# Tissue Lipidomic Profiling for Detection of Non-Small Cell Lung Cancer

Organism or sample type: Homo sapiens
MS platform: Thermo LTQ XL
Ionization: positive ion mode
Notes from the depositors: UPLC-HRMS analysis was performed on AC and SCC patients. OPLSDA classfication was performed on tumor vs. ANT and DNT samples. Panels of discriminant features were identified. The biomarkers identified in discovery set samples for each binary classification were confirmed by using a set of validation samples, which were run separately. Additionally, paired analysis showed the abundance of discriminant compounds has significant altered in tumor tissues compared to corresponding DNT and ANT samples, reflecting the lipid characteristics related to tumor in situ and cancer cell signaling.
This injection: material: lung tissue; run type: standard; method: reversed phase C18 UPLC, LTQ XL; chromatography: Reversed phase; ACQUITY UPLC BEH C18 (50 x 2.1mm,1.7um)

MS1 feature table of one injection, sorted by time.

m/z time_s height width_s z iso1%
138.0540 401 1.8e5 10 - -
121.1213 403 2.9e5 32 - -
138.0540 408 1.9e5 33 - -
64.0148 411 1.6e5 20 - -
102.1268 413 3.3e5 12 - -
79.0203 416 1.9e5 27 1 1
102.1267 418 3.6e5 10 - -
102.0904 418 2.5e5 17 - -
102.1268 423 3.5e5 10 - -
102.0904 423 2.5e5 20 - -
102.1267 428 3.6e5 10 - -
64.0149 428 1.5e5 7 - -
132.1009 430 8.5e4 42 - -
102.1267 433 3.6e5 7 - -
84.0798 435 3.9e5 10 - -
102.0904 435 2.4e5 10 - -
138.0542 435 1.7e5 15 1 4
64.0149 435 1.4e5 10 - -
84.0798 440 4.2e5 22 - -
102.1267 440 3.6e5 20 - -
121.1213 440 2.9e5 17 - -
138.0540 440 1.8e5 22 1 4
103.1106 443 6.9e4 25 - -
102.0904 445 2.5e5 22 - -
79.0203 445 1.8e5 27 - -
64.0148 445 1.7e5 29 - -
102.1267 450 3.5e5 12 - -
102.0904 450 2.4e5 12 - -
84.0798 457 4.1e5 10 - -
138.0541 457 1.8e5 17 - -
102.1268 460 3.6e5 10 - -
102.0904 460 2.5e5 10 - -
132.1009 460 8.4e4 46 - -
84.0797 462 4.3e5 7 - -
84.0798 465 4.0e5 12 - -
102.1267 470 3.7e5 22 - -
102.0904 470 2.7e5 27 - -
64.0149 474 1.8e5 12 1 1
121.1213 477 3.1e5 46 - -
55.0636 477 6.8e4 10 - -
494.5632 479 3.4e6 17 1 37
59.0594 479 1.3e5 17 - -
61.0638 479 6.9e4 29 - -
84.0798 481 4.3e5 46 - -
54.9522 481 1.9e5 10 - -
79.0203 484 1.7e5 10 - -
64.0148 486 1.7e5 53 - -
102.1267 493 3.7e5 19 - -
102.0904 493 2.6e5 12 - -
64.0149 493 1.6e5 19 - -
79.0203 496 1.8e5 24 1 1
79.0203 501 1.7e5 10 - -
103.1106 510 6.7e4 12 - -
102.1268 513 3.5e5 10 - -
79.0203 513 1.9e5 15 - -
64.0149 513 1.4e5 10 - -
84.0798 518 4.3e5 24 - -
121.1213 518 3.0e5 10 1 3
102.0904 518 2.6e5 10 - -
138.0540 518 1.8e5 17 - -
103.1106 518 6.8e4 22 - -
64.0148 520 1.6e5 12 - -
59.0594 520 6.0e4 12 - -
102.1267 523 3.8e5 15 - -
84.0798 530 4.2e5 10 - -
84.0798 535 4.3e5 7 1 4
138.0540 535 1.9e5 10 - -
79.0203 535 1.9e5 19 - -
64.0148 537 3.1e5 28 - -
59.0594 542 1.1e5 14 - -
103.1106 542 7.1e4 31 - -
102.0903 544 3.1e5 9 - -
84.0797 547 4.8e5 24 - -
121.1213 547 3.5e5 36 - -
102.1267 549 3.8e5 38 - -
59.9474 549 1.2e5 12 - -
538.5163 551 5.5e6 16 1 39
520.5055 551 4.8e5 16 1 17
84.0798 551 4.6e5 12 - -
583.5734 551 3.4e5 14 1 18
59.8359 551 3.3e5 9 - -
560.4971 551 2.2e5 19 1 18
59.0594 554 4.4e5 14 1 2
102.0903 556 3.4e5 19 - -
64.0149 556 1.7e5 14 - -
84.0798 568 4.4e5 10 - -
64.0149 568 1.7e5 10 - -
84.0797 570 4.3e5 5 - -
102.1267 570 3.9e5 15 - -
121.1213 570 3.1e5 10 - -
79.0203 573 1.8e5 11 - -
84.0798 573 4.4e5 5 - -
64.0148 573 1.9e5 13 - -
84.0797 575 4.3e5 5 - -
64.0149 575 1.6e5 4 - -
103.1106 576 7.8e4 9 - -
61.0638 576 6.1e4 15 - -
132.1009 577 8.1e4 20 - -
79.0203 579 1.7e5 6 - -
84.0798 580 4.3e5 4 1 4
